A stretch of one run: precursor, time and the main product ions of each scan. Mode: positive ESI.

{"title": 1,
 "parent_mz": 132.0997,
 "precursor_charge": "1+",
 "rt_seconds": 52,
 "productMz": [51.016, 55.926, 56.933, 58.058, 59.067, 62.009, 68.973, 72.927, 77.030, 103.045],
 "abundance": [15, 11, 17, 100, 10, 6, 4, 7, 13, 5]}

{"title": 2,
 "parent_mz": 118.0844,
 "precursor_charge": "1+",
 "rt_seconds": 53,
 "productMz": [55.923, 58.052, 65.025, 67.015, 90.891],
 "abundance": [11, 100, 7, 11, 3]}

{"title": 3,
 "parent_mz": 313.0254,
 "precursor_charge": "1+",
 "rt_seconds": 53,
 "productMz": [71.047, 82.048, 99.051, 170.926, 172.924, 198.922, 199.931, 200.919, 201.921, 272.987],
 "abundance": [12, 8, 18, 9, 11, 56, 13, 100, 8, 9]}

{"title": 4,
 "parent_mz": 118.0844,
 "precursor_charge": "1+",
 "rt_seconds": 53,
 "productMz": [51.011, 52.006, 55.040, 55.921, 58.052, 59.054, 65.021, 67.016, 72.923, 77.026],
 "abundance": [16, 5, 5, 16, 100, 6, 6, 21, 5, 6]}

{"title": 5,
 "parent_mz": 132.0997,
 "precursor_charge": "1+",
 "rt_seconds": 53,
 "productMz": [55.921, 56.929, 57.039, 58.053, 59.057, 62.005, 72.923, 77.024, 79.039, 118.047],
 "abundance": [17, 12, 4, 100, 10, 5, 16, 5, 10, 5]}

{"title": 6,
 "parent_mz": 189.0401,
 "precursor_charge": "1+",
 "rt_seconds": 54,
 "productMz": [57.056, 58.052, 68.968, 69.057, 69.972, 86.961, 88.947, 91.042, 93.053, 122.045],
 "abundance": [35, 100, 89, 40, 29, 41, 25, 45, 26, 29]}

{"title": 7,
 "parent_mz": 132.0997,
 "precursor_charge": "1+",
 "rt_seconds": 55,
 "productMz": [55.931, 56.940, 58.063, 59.069, 65.035, 72.933, 73.024, 77.038, 78.043, 89.036],
 "abundance": [12, 11, 100, 5, 6, 6, 7, 10, 4, 9]}

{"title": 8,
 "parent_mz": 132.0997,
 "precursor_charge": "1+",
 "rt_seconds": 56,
 "productMz": [51.023, 55.038, 55.930, 56.939, 58.062, 59.068, 63.993, 72.934, 77.034, 91.052],
 "abundance": [5, 6, 21, 13, 100, 8, 6, 19, 14, 9]}

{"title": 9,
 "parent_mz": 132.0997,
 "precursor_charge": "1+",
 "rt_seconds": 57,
 "productMz": [51.021, 55.933, 56.941, 58.065, 59.074, 72.937, 77.037, 91.051, 105.056, 116.053],
 "abundance": [11, 23, 10, 100, 7, 8, 13, 5, 7, 6]}

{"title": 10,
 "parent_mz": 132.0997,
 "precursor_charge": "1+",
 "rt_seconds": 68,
 "productMz": [51.021, 56.047, 56.961, 58.062, 59.068, 65.036, 77.036, 79.050, 91.052, 117.052],
 "abundance": [35, 6, 8, 100, 10, 6, 40, 16, 8, 6]}

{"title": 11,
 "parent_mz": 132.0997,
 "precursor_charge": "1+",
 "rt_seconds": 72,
 "productMz": [51.030, 55.942, 58.073, 59.076, 65.048, 72.946, 77.046, 79.064, 91.061, 105.076],
 "abundance": [6, 13, 100, 5, 10, 9, 13, 3, 5, 4]}

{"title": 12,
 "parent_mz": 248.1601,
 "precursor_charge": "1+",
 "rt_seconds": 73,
 "productMz": [55.057, 91.056, 105.073, 107.089, 134.098, 145.091, 146.099, 157.090, 204.106, 205.111],
 "abundance": [7, 7, 8, 6, 15, 12, 17, 8, 100, 10]}

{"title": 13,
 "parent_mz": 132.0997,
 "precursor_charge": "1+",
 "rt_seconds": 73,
 "productMz": [51.019, 55.930, 56.937, 58.062, 59.070, 60.077, 65.037, 72.934, 77.033, 117.070],
 "abundance": [5, 5, 6, 100, 6, 7, 6, 10, 14, 6]}

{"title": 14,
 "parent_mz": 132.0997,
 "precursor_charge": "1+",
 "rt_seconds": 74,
 "productMz": [52.018, 55.933, 56.942, 58.064, 59.070, 60.079, 77.036, 78.046, 91.054, 103.054],
 "abundance": [4, 8, 11, 100, 11, 4, 11, 5, 6, 4]}

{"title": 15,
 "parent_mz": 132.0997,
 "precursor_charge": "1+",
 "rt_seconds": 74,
 "productMz": [51.019, 55.930, 56.938, 58.060, 59.067, 71.066, 77.034, 91.048, 92.051, 115.049],
 "abundance": [15, 17, 10, 100, 13, 9, 28, 11, 8, 8]}

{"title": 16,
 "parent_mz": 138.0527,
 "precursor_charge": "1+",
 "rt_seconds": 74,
 "productMz": [51.018, 53.036, 55.048, 60.981, 62.977, 65.033, 78.027, 80.045, 92.044, 115.046],
 "abundance": [35, 28, 22, 100, 25, 65, 55, 24, 34, 31]}

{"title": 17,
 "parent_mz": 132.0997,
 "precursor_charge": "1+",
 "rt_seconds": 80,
 "productMz": [51.019, 55.931, 56.046, 58.062, 59.065, 63.993, 65.034, 77.034, 89.034, 91.051],
 "abundance": [7, 4, 6, 100, 4, 4, 4, 22, 5, 12]}

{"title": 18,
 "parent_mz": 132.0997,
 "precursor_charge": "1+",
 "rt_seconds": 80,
 "productMz": [50.984, 55.893, 58.025, 59.028, 61.973, 64.997, 66.000, 76.995, 91.009, 117.020],
 "abundance": [21, 5, 100, 9, 3, 7, 3, 17, 14, 4]}

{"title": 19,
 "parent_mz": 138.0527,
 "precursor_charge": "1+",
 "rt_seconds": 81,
 "productMz": [53.032, 60.980, 66.037, 78.025, 79.034, 91.047, 92.042, 93.049, 94.056, 126.017],
 "abundance": [44, 100, 15, 41, 62, 21, 30, 25, 40, 17]}

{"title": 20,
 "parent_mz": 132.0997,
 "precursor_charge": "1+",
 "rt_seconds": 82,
 "productMz": [51.018, 53.032, 55.930, 58.061, 59.067, 65.033, 77.034, 91.049, 103.051, 117.063],
 "abundance": [9, 5, 4, 100, 10, 14, 24, 20, 7, 9]}

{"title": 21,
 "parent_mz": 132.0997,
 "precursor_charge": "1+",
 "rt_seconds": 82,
 "productMz": [50.984, 52.973, 52.998, 58.025, 59.031, 64.996, 76.992, 79.007, 91.007, 115.001],
 "abundance": [12, 7, 8, 100, 11, 14, 9, 18, 16, 13]}

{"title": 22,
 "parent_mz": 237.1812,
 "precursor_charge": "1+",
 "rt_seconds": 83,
 "productMz": [55.014, 67.010, 79.008, 81.024, 91.008, 93.026, 105.020, 107.002, 107.038, 133.054],
 "abundance": [56, 100, 47, 43, 39, 52, 30, 44, 31, 34]}

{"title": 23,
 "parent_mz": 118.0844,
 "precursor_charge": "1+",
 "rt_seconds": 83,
 "productMz": [50.983, 57.006, 57.987, 58.024, 64.996, 66.984, 73.972, 76.993, 88.992, 91.008],
 "abundance": [17, 4, 7, 100, 20, 18, 4, 13, 4, 7]}

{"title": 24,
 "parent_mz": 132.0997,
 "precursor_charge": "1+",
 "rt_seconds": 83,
 "productMz": [50.982, 51.986, 58.024, 59.029, 64.995, 76.993, 79.009, 91.006, 91.017, 103.004],
 "abundance": [11, 6, 100, 8, 8, 25, 5, 9, 8, 4]}

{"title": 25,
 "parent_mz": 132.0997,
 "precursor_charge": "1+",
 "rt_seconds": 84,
 "productMz": [50.985, 58.025, 59.031, 64.997, 67.010, 76.995, 78.001, 88.994, 91.008, 115.006],
 "abundance": [10, 100, 13, 10, 5, 23, 10, 9, 9, 5]}

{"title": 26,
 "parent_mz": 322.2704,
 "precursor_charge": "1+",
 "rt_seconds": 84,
 "productMz": [58.060, 67.047, 73.059, 99.040, 109.094, 112.068, 131.079, 135.079, 143.079, 173.124],
 "abundance": [100, 25, 17, 18, 30, 15, 35, 16, 22, 23]}

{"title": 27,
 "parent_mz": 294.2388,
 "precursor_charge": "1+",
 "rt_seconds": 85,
 "productMz": [58.024, 67.010, 69.026, 81.024, 91.009, 93.024, 95.037, 107.034, 109.055, 147.029],
 "abundance": [100, 16, 22, 18, 13, 18, 15, 20, 15, 24]}

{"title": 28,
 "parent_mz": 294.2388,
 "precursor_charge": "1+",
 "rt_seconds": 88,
 "productMz": [58.025, 67.011, 69.027, 71.005, 81.025, 119.036, 121.013, 131.032, 133.013, 147.028],
 "abundance": [100, 13, 13, 15, 19, 15, 14, 13, 17, 21]}

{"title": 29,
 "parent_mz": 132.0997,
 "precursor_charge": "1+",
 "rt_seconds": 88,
 "productMz": [50.984, 55.015, 56.925, 58.025, 62.980, 64.996, 72.892, 76.994, 78.001, 91.007],
 "abundance": [28, 5, 3, 100, 7, 7, 4, 50, 21, 21]}

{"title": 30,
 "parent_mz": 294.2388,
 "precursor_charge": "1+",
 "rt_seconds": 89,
 "productMz": [58.024, 67.011, 69.026, 81.025, 93.021, 105.020, 109.014, 133.013, 133.048, 147.028],
 "abundance": [100, 8, 6, 6, 7, 13, 5, 18, 5, 12]}

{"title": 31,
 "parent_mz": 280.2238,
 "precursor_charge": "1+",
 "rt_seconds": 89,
 "productMz": [55.015, 58.024, 81.025, 88.028, 93.023, 95.036, 100.026, 105.023, 107.035, 133.049],
 "abundance": [10, 100, 8, 11, 9, 7, 13, 15, 9, 8]}

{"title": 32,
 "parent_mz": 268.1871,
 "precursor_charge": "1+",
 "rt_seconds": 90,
 "productMz": [55.016, 69.025, 79.009, 81.023, 93.021, 95.036, 107.038, 131.033, 145.048, 150.037],
 "abundance": [64, 74, 69, 100, 79, 88, 66, 74, 67, 93]}

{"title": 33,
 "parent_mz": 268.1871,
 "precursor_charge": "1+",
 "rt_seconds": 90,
 "productMz": [55.016, 58.023, 67.010, 79.010, 81.025, 81.985, 91.007, 105.020, 107.035, 149.046],
 "abundance": [45, 54, 44, 48, 100, 36, 56, 74, 38, 40]}

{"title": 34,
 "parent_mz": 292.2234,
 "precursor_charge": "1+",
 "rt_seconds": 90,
 "productMz": [58.024, 67.011, 69.026, 71.004, 81.024, 109.053, 110.055, 117.022, 133.014, 147.027],
 "abundance": [96, 87, 95, 36, 26, 100, 16, 24, 38, 41]}

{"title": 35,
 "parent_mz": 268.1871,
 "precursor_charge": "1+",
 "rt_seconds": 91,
 "productMz": [58.024, 67.011, 81.026, 91.009, 95.038, 96.980, 105.022, 107.037, 109.054, 146.047],
 "abundance": [39, 62, 57, 47, 77, 35, 35, 100, 37, 35]}

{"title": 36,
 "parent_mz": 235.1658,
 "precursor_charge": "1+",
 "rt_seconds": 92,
 "productMz": [55.014, 67.012, 69.026, 76.994, 79.009, 91.007, 93.025, 95.037, 105.022, 119.038],
 "abundance": [74, 44, 42, 40, 89, 100, 39, 36, 52, 53]}

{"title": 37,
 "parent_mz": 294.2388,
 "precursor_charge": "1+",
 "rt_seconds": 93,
 "productMz": [55.014, 58.024, 69.027, 79.008, 91.007, 93.022, 105.022, 119.034, 133.012, 147.028],
 "abundance": [25, 100, 39, 32, 33, 28, 25, 29, 51, 72]}

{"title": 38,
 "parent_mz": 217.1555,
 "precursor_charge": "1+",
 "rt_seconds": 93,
 "productMz": [55.013, 67.012, 76.993, 79.011, 95.036, 103.004, 105.022, 117.019, 119.033, 131.034],
 "abundance": [100, 44, 97, 40, 51, 38, 72, 50, 59, 36]}

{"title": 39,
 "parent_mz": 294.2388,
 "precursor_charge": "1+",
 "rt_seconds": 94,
 "productMz": [58.024, 69.025, 81.025, 91.007, 93.021, 95.038, 107.038, 129.018, 133.013, 147.026],
 "abundance": [100, 31, 28, 19, 30, 19, 21, 23, 41, 57]}

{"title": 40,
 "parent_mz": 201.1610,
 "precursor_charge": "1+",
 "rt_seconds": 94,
 "productMz": [55.013, 67.010, 76.992, 79.009, 91.008, 105.022, 115.004, 129.018, 130.024, 131.033],
 "abundance": [38, 17, 22, 27, 100, 35, 20, 15, 18, 32]}

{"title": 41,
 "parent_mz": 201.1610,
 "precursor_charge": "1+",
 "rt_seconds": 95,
 "productMz": [55.013, 67.011, 76.993, 79.009, 91.008, 92.011, 105.020, 116.013, 130.026, 142.026],
 "abundance": [57, 26, 43, 36, 76, 36, 100, 58, 37, 36]}

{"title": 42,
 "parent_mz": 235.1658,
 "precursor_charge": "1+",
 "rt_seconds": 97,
 "productMz": [55.014, 67.011, 76.993, 79.010, 81.023, 91.008, 93.023, 95.037, 105.021, 119.034],
 "abundance": [76, 47, 100, 68, 38, 77, 46, 49, 82, 63]}

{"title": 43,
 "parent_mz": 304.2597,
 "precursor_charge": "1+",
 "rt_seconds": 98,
 "productMz": [58.024, 69.027, 129.019, 131.033, 142.026, 143.032, 155.035, 157.048, 171.063, 215.089],
 "abundance": [100, 26, 55, 25, 29, 44, 18, 98, 33, 24]}

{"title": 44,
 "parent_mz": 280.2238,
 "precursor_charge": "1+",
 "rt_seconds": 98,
 "productMz": [55.014, 58.025, 79.008, 91.008, 105.022, 109.052, 119.035, 121.051, 123.055, 133.049],
 "abundance": [94, 40, 42, 44, 100, 54, 62, 61, 49, 54]}

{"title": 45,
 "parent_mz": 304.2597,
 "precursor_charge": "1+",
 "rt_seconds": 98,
 "productMz": [58.024, 117.020, 129.021, 142.029, 143.034, 155.030, 157.048, 159.028, 171.062, 215.083],
 "abundance": [100, 27, 14, 15, 34, 18, 57, 15, 25, 15]}

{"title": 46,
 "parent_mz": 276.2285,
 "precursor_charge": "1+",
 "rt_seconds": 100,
 "productMz": [58.025, 67.012, 69.027, 105.020, 109.053, 129.016, 131.035, 142.025, 143.032, 157.048],
 "abundance": [100, 26, 48, 22, 27, 29, 29, 20, 17, 26]}

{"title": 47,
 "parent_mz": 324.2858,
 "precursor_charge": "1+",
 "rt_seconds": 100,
 "productMz": [58.025, 67.012, 79.008, 81.026, 86.051, 95.038, 105.021, 107.039, 119.036, 147.064],
 "abundance": [66, 34, 21, 29, 51, 100, 45, 38, 29, 26]}

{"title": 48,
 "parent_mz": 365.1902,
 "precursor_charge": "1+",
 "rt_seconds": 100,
 "productMz": [58.024, 60.984, 68.991, 69.025, 93.021, 94.019, 105.020, 109.053, 132.050, 145.048],
 "abundance": [100, 39, 44, 35, 88, 35, 64, 60, 45, 34]}

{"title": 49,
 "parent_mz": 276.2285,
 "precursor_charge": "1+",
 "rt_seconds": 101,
 "productMz": [58.024, 67.013, 69.028, 91.006, 109.051, 117.018, 131.035, 143.031, 145.050, 157.047],
 "abundance": [100, 21, 23, 36, 40, 20, 21, 27, 28, 22]}

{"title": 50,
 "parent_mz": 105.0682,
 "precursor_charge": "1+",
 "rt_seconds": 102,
 "productMz": [49.977, 50.984, 51.986, 62.979, 63.988, 64.995, 76.993, 77.999, 79.015, 91.007],
 "abundance": [13, 100, 6, 9, 4, 16, 23, 5, 3, 6]}

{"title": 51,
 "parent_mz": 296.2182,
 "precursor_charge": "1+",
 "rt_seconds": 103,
 "productMz": [55.015, 62.019, 67.010, 79.011, 81.026, 91.008, 93.023, 105.021, 119.034, 175.096],
 "abundance": [28, 100, 22, 34, 28, 26, 43, 40, 43, 23]}

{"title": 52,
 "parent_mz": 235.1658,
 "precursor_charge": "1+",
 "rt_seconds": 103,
 "productMz": [79.009, 91.009, 92.010, 93.021, 95.039, 103.006, 105.021, 107.035, 117.020, 119.038],
 "abundance": [37, 77, 28, 47, 33, 31, 100, 49, 35, 44]}

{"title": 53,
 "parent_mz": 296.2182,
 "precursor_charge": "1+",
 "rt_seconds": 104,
 "productMz": [55.015, 58.024, 62.018, 69.028, 81.027, 83.038, 93.021, 95.038, 105.020, 119.038],
 "abundance": [61, 75, 100, 36, 27, 28, 33, 26, 82, 29]}

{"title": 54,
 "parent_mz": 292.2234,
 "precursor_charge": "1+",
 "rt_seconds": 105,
 "productMz": [55.014, 58.025, 67.011, 69.026, 105.021, 109.051, 119.034, 129.017, 131.033, 157.050],
 "abundance": [30, 91, 43, 58, 52, 100, 58, 36, 36, 28]}

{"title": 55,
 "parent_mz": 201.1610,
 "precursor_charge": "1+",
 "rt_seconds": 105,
 "productMz": [67.011, 76.994, 79.010, 91.008, 105.020, 115.003, 117.021, 130.025, 131.034, 143.031],
 "abundance": [20, 42, 39, 100, 58, 33, 40, 26, 21, 25]}

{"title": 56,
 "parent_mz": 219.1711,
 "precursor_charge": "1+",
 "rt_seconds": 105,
 "productMz": [55.015, 67.011, 76.994, 79.010, 81.024, 91.006, 95.037, 105.020, 115.007, 117.019],
 "abundance": [51, 32, 64, 39, 37, 100, 34, 40, 31, 42]}

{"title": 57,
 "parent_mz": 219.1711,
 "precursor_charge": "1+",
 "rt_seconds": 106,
 "productMz": [55.012, 64.997, 67.011, 76.994, 77.998, 79.008, 91.006, 93.021, 95.037, 105.019],
 "abundance": [42, 34, 45, 93, 31, 64, 100, 40, 50, 79]}

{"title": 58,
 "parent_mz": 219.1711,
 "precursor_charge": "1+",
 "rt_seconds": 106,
 "productMz": [55.014, 67.011, 69.028, 76.994, 79.009, 81.025, 91.007, 93.022, 105.024, 119.033],
 "abundance": [71, 50, 41, 88, 57, 71, 100, 66, 43, 37]}

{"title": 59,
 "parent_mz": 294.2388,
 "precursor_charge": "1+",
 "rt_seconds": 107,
 "productMz": [58.025, 60.038, 69.026, 91.006, 93.025, 115.003, 117.020, 131.035, 147.067, 169.024],
 "abundance": [100, 6, 8, 15, 12, 5, 6, 10, 5, 5]}

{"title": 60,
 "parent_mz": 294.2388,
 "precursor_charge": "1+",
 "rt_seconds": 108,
 "productMz": [58.024, 67.011, 79.008, 81.024, 91.009, 93.022, 95.037, 105.020, 107.037, 131.033],
 "abundance": [100, 15, 18, 12, 18, 13, 22, 12, 15, 14]}

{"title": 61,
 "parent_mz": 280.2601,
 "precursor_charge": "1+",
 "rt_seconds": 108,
 "productMz": [55.013, 58.024, 67.010, 69.028, 71.005, 81.026, 93.021, 95.037, 105.021, 109.049],
 "abundance": [6, 100, 6, 5, 6, 5, 10, 5, 11, 5]}

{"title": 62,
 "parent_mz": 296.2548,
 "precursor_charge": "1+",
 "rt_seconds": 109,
 "productMz": [55.014, 58.025, 67.012, 79.009, 81.025, 93.024, 95.039, 105.024, 109.052, 119.036],
 "abundance": [39, 52, 100, 36, 81, 56, 63, 39, 47, 54]}

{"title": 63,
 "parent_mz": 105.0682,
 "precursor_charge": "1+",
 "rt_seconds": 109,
 "productMz": [49.977, 50.984, 52.999, 64.996, 76.995, 91.008],
 "abundance": [14, 100, 5, 10, 26, 7]}

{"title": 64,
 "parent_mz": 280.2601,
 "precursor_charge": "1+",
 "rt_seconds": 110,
 "productMz": [58.024, 59.027, 69.026, 81.023, 91.005, 95.037, 105.021, 107.036, 109.052, 119.038],
 "abundance": [100, 10, 17, 16, 11, 14, 8, 7, 11, 10]}

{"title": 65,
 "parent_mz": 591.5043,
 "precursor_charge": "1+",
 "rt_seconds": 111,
 "productMz": [58.024, 62.017, 95.038, 109.052, 123.065, 147.063, 161.078, 217.142, 296.205, 297.207],
 "abundance": [11, 8, 12, 17, 10, 10, 18, 36, 100, 30]}

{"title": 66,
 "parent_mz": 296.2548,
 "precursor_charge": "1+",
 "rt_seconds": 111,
 "productMz": [55.014, 58.024, 67.012, 81.025, 93.022, 95.038, 105.021, 107.037, 109.051, 119.035],
 "abundance": [47, 36, 100, 90, 53, 88, 77, 36, 57, 33]}

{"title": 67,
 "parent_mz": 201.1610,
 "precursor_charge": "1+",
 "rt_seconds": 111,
 "productMz": [55.014, 67.011, 76.994, 79.010, 91.008, 105.021, 115.004, 128.012, 129.016, 131.033],
 "abundance": [25, 30, 31, 22, 100, 30, 27, 22, 41, 22]}

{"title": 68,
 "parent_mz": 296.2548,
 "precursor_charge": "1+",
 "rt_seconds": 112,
 "productMz": [55.015, 58.025, 67.011, 69.025, 81.024, 93.023, 95.039, 105.020, 109.052, 161.077],
 "abundance": [28, 32, 100, 32, 29, 23, 70, 50, 21, 24]}

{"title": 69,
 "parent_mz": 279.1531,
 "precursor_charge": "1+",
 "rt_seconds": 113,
 "productMz": [58.024, 69.026, 72.005, 72.985, 84.033, 93.022, 95.036, 110.044, 117.016, 140.017],
 "abundance": [100, 17, 25, 17, 22, 27, 23, 23, 20, 14]}

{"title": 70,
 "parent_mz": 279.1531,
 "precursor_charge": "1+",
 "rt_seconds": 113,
 "productMz": [56.007, 58.025, 69.025, 105.019, 107.040, 109.051, 117.020, 119.035, 166.110, 182.100],
 "abundance": [27, 100, 25, 44, 28, 21, 31, 29, 26, 26]}

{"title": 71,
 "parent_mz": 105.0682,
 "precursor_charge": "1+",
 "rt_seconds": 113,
 "productMz": [49.977, 50.984, 51.987, 61.044, 61.973, 62.981, 64.996, 74.979, 76.994, 79.013],
 "abundance": [7, 100, 7, 5, 11, 4, 18, 5, 32, 7]}

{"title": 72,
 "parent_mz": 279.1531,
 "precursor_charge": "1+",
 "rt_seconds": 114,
 "productMz": [55.016, 57.029, 58.024, 68.004, 72.000, 79.009, 81.026, 86.018, 105.021, 135.064],
 "abundance": [65, 33, 69, 35, 100, 61, 36, 36, 80, 38]}

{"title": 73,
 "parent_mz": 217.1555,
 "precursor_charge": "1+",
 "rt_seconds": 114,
 "productMz": [55.015, 67.012, 76.993, 79.010, 81.024, 91.007, 105.021, 115.004, 117.020, 129.019],
 "abundance": [63, 33, 29, 43, 45, 100, 82, 40, 32, 39]}

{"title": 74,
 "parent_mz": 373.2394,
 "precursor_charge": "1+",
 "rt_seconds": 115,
 "productMz": [60.015, 72.012, 84.013, 105.021, 123.989, 128.033, 138.010, 176.019, 184.016, 202.028],
 "abundance": [63, 100, 62, 98, 46, 59, 59, 42, 69, 64]}

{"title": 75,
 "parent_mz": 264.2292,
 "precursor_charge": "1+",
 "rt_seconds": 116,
 "productMz": [55.014, 58.024, 67.013, 78.992, 81.026, 84.034, 98.047, 121.050, 128.010, 131.035],
 "abundance": [14, 57, 16, 12, 24, 100, 12, 12, 12, 14]}

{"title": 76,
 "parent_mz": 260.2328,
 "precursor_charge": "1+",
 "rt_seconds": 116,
 "productMz": [58.025, 67.011, 71.042, 81.023, 82.017, 91.008, 105.021, 107.037, 117.017, 123.065],
 "abundance": [100, 14, 5, 7, 5, 17, 12, 6, 6, 9]}

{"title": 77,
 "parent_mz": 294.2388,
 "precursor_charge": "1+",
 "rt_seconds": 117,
 "productMz": [58.025, 67.012, 79.010, 81.026, 91.009, 93.023, 105.021, 107.038, 119.035, 131.034],
 "abundance": [100, 16, 18, 24, 22, 25, 19, 18, 20, 36]}

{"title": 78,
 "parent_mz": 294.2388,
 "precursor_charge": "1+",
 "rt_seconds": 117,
 "productMz": [55.013, 58.024, 79.010, 81.025, 91.006, 93.023, 105.021, 107.036, 117.019, 131.034],
 "abundance": [17, 100, 17, 16, 23, 38, 33, 13, 19, 26]}

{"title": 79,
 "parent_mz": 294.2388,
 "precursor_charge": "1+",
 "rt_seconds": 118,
 "productMz": [55.014, 58.025, 79.008, 81.024, 91.006, 93.022, 95.036, 119.038, 131.035, 145.050],
 "abundance": [22, 100, 19, 17, 22, 42, 14, 15, 35, 16]}

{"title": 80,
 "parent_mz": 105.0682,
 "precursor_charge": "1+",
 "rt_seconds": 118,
 "productMz": [49.976, 50.984, 51.986, 53.001, 59.022, 62.981, 64.996, 66.002, 76.994, 79.010],
 "abundance": [15, 100, 3, 4, 3, 6, 8, 6, 21, 4]}

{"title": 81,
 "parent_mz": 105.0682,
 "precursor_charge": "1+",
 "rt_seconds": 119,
 "productMz": [49.976, 50.984, 51.989, 52.999, 54.978, 64.996, 74.978, 76.993, 91.011],
 "abundance": [22, 100, 5, 13, 5, 25, 4, 31, 3]}

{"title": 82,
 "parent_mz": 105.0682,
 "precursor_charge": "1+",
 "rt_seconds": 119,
 "productMz": [49.977, 50.984, 51.986, 52.998, 55.014, 62.981, 64.995, 76.993, 79.008, 91.004],
 "abundance": [11, 100, 5, 17, 4, 4, 23, 29, 5, 9]}

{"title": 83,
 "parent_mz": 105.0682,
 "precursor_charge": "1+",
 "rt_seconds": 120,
 "productMz": [49.976, 50.983, 51.987, 52.999, 62.980, 64.996, 76.994, 91.007],
 "abundance": [17, 100, 4, 6, 6, 13, 22, 6]}

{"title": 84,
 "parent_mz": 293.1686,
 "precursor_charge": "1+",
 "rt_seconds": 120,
 "productMz": [55.014, 58.024, 81.024, 95.036, 105.020, 107.037, 131.033, 133.047, 135.011, 142.024],
 "abundance": [14, 100, 6, 6, 8, 10, 5, 5, 5, 5]}

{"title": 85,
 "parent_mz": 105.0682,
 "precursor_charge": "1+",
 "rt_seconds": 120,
 "productMz": [49.976, 50.984, 51.988, 62.980, 64.998, 76.994, 80.986, 91.008],
 "abundance": [12, 100, 3, 4, 11, 23, 3, 5]}

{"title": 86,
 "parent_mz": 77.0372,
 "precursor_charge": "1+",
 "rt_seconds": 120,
 "productMz": [49.976, 50.983, 51.988, 61.973, 62.947, 63.955, 73.972],
 "abundance": [68, 100, 15, 11, 16, 35, 19]}

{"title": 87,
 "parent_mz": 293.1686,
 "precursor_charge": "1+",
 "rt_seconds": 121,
 "productMz": [58.024, 69.026, 72.036, 87.020, 93.023, 95.037, 105.022, 107.037, 121.049, 133.011],
 "abundance": [100, 9, 12, 9, 10, 13, 9, 8, 12, 8]}

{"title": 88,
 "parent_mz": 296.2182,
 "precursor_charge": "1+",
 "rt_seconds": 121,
 "productMz": [55.012, 58.023, 69.025, 72.002, 79.008, 91.007, 93.021, 95.038, 107.034, 121.051],
 "abundance": [18, 100, 18, 12, 16, 13, 43, 20, 21, 15]}

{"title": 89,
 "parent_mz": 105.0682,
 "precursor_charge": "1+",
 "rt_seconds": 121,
 "productMz": [49.975, 50.983, 62.978, 64.996, 65.999, 76.993, 77.998, 91.007],
 "abundance": [11, 100, 4, 18, 4, 12, 7, 4]}

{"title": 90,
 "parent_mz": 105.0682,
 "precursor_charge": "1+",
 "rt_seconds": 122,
 "productMz": [49.976, 50.984, 51.986, 62.983, 64.996, 76.994],
 "abundance": [14, 100, 4, 5, 14, 37]}

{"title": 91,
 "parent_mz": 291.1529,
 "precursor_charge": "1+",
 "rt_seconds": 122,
 "productMz": [53.001, 58.024, 69.026, 72.039, 91.007, 95.038, 105.020, 119.034, 151.022, 161.032],
 "abundance": [12, 100, 24, 47, 30, 12, 22, 18, 15, 26]}

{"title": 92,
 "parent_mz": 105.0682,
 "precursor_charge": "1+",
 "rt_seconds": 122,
 "productMz": [49.975, 50.984, 52.999, 64.998, 76.993, 91.005],
 "abundance": [18, 100, 5, 7, 25, 5]}

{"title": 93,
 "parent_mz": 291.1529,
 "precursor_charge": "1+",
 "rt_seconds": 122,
 "productMz": [56.009, 58.024, 71.005, 76.995, 79.007, 94.985, 105.019, 147.018, 147.028, 225.017],
 "abundance": [8, 100, 15, 11, 8, 12, 10, 9, 8, 7]}

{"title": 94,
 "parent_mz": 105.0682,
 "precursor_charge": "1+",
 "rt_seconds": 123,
 "productMz": [49.976, 50.983, 52.999, 62.982, 64.994, 73.971, 76.993, 79.010, 91.007, 92.009],
 "abundance": [15, 100, 13, 4, 18, 4, 28, 4, 3, 4]}

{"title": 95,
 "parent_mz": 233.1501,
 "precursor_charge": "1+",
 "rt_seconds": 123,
 "productMz": [67.010, 79.011, 91.007, 93.024, 95.037, 105.021, 106.022, 117.019, 128.009, 141.020],
 "abundance": [32, 28, 68, 25, 25, 100, 23, 22, 26, 23]}

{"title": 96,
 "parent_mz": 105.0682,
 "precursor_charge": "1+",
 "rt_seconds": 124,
 "productMz": [49.976, 50.983, 51.988, 52.998, 64.995, 66.999, 67.013, 76.994, 77.998, 79.009],
 "abundance": [16, 100, 8, 4, 28, 6, 4, 18, 5, 10]}

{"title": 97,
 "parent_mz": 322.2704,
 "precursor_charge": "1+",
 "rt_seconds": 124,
 "productMz": [58.023, 67.011, 69.027, 71.006, 81.023, 91.006, 93.021, 95.037, 133.012, 147.027],
 "abundance": [100, 5, 10, 7, 9, 10, 10, 7, 12, 22]}

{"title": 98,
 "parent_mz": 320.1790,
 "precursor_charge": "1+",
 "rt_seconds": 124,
 "productMz": [55.014, 58.024, 69.028, 71.999, 79.008, 81.025, 105.019, 119.035, 133.012, 147.029],
 "abundance": [12, 100, 11, 15, 8, 16, 12, 12, 27, 30]}

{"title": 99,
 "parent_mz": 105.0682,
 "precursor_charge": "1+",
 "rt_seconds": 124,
 "productMz": [49.976, 50.947, 50.984, 51.989, 62.980, 64.996, 76.992, 77.998, 91.006],
 "abundance": [11, 4, 100, 4, 4, 9, 16, 4, 9]}

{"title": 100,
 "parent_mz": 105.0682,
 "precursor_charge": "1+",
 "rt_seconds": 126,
 "productMz": [49.976, 50.984, 52.998, 64.998, 74.874, 74.980, 76.994, 77.998, 88.993, 91.008],
 "abundance": [23, 100, 5, 12, 4, 3, 26, 7, 3, 12]}

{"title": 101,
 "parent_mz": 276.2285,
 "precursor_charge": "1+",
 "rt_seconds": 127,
 "productMz": [55.014, 58.024, 67.011, 69.026, 91.008, 93.022, 105.022, 133.014, 134.016, 147.027],
 "abundance": [19, 50, 16, 20, 21, 35, 22, 100, 22, 17]}

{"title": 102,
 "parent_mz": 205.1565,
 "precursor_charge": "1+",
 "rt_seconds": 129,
 "productMz": [54.978, 55.013, 67.011, 76.993, 79.009, 83.003, 91.006, 93.021, 105.021, 130.026],
 "abundance": [45, 100, 52, 68, 59, 53, 80, 45, 40, 26]}

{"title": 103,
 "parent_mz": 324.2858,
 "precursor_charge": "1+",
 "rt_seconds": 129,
 "productMz": [55.015, 58.025, 67.012, 81.023, 86.049, 91.007, 95.037, 102.044, 105.020, 147.064],
 "abundance": [55, 59, 33, 100, 37, 30, 39, 43, 43, 24]}

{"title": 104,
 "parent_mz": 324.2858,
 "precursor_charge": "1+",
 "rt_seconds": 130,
 "productMz": [58.024, 67.012, 69.026, 81.024, 86.049, 93.022, 95.038, 102.044, 104.058, 105.022],
 "abundance": [100, 32, 26, 42, 22, 22, 20, 23, 14, 19]}

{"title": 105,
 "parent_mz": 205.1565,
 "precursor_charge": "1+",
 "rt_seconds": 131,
 "productMz": [54.976, 55.014, 67.012, 76.995, 79.009, 80.987, 83.004, 91.007, 93.022, 95.040],
 "abundance": [98, 83, 58, 100, 93, 60, 79, 95, 91, 54]}

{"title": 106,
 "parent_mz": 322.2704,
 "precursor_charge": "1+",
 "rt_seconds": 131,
 "productMz": [55.014, 58.025, 67.011, 69.026, 105.023, 133.014, 134.016, 147.028, 148.030, 175.059],
 "abundance": [11, 26, 10, 39, 13, 100, 11, 96, 21, 18]}

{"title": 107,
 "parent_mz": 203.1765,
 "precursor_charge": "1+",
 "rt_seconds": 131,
 "productMz": [52.999, 55.014, 67.012, 76.993, 79.010, 81.024, 91.007, 105.020, 117.022, 119.035],
 "abundance": [23, 75, 57, 23, 44, 19, 100, 83, 23, 27]}

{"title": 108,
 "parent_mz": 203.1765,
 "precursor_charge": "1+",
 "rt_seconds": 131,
 "productMz": [55.014, 67.011, 76.994, 79.009, 81.026, 91.007, 103.005, 105.021, 119.036, 133.012],
 "abundance": [64, 51, 55, 66, 30, 98, 19, 100, 37, 30]}

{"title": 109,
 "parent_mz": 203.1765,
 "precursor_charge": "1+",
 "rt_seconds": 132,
 "productMz": [54.978, 55.014, 64.996, 67.013, 76.993, 79.009, 91.007, 105.021, 119.034, 129.019],
 "abundance": [17, 40, 20, 32, 37, 48, 100, 33, 21, 17]}

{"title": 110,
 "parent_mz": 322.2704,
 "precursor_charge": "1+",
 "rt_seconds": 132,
 "productMz": [55.014, 69.026, 93.023, 119.035, 133.012, 134.020, 147.027, 148.030, 163.017, 175.054],
 "abundance": [13, 55, 12, 17, 100, 11, 64, 16, 12, 17]}

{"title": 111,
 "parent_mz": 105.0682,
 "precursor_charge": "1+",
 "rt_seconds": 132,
 "productMz": [49.976, 50.984, 51.990, 52.998, 62.980, 64.996, 76.994, 79.007, 88.990, 91.007],
 "abundance": [9, 100, 8, 5, 12, 16, 17, 6, 4, 4]}

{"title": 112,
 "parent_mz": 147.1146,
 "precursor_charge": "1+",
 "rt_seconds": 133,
 "productMz": [50.984, 52.998, 58.024, 64.996, 67.010, 76.994, 78.001, 79.010, 91.007, 115.004],
 "abundance": [29, 18, 36, 65, 15, 100, 24, 13, 65, 13]}

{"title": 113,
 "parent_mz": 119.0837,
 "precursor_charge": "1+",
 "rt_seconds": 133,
 "productMz": [50.984, 52.999, 62.981, 64.996, 66.986, 76.994, 78.005, 91.006, 93.991, 115.006],
 "abundance": [66, 8, 15, 29, 23, 100, 14, 27, 17, 10]}

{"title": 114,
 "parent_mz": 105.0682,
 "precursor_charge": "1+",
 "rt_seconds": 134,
 "productMz": [49.975, 50.983, 51.987, 62.980, 64.995, 66.005, 76.994, 79.009, 91.005, 103.004],
 "abundance": [16, 100, 5, 4, 19, 4, 23, 4, 5, 4]}

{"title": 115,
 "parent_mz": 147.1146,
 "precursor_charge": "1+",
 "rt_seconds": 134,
 "productMz": [50.983, 58.024, 64.996, 67.011, 76.994, 77.999, 91.007, 103.005, 115.004, 117.019],
 "abundance": [35, 26, 41, 13, 100, 23, 94, 17, 40, 14]}

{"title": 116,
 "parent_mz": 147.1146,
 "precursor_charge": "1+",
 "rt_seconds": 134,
 "productMz": [50.983, 52.998, 55.013, 58.023, 64.994, 67.008, 76.992, 79.007, 91.006, 115.002],
 "abundance": [26, 15, 20, 18, 18, 17, 84, 29, 100, 18]}

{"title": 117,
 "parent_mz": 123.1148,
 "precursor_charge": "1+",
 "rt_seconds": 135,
 "productMz": [50.983, 52.999, 55.015, 56.995, 65.998, 67.007, 76.994, 77.995, 79.009, 91.006],
 "abundance": [77, 78, 27, 16, 35, 44, 38, 28, 100, 19]}

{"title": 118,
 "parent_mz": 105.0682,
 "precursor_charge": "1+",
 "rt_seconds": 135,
 "productMz": [49.976, 50.983, 64.996, 76.994, 79.008, 88.992],
 "abundance": [14, 100, 11, 25, 4, 4]}

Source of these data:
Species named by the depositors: Marine sponges, algae and tunicates
Study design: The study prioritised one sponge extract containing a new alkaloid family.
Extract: n-BuOH partition of EtOH extract
Method: UPLC-QTOF MS/MS, Agilent 6545
Material: marine sponge n-BuOH extract
Title: Marine Specimens Lab
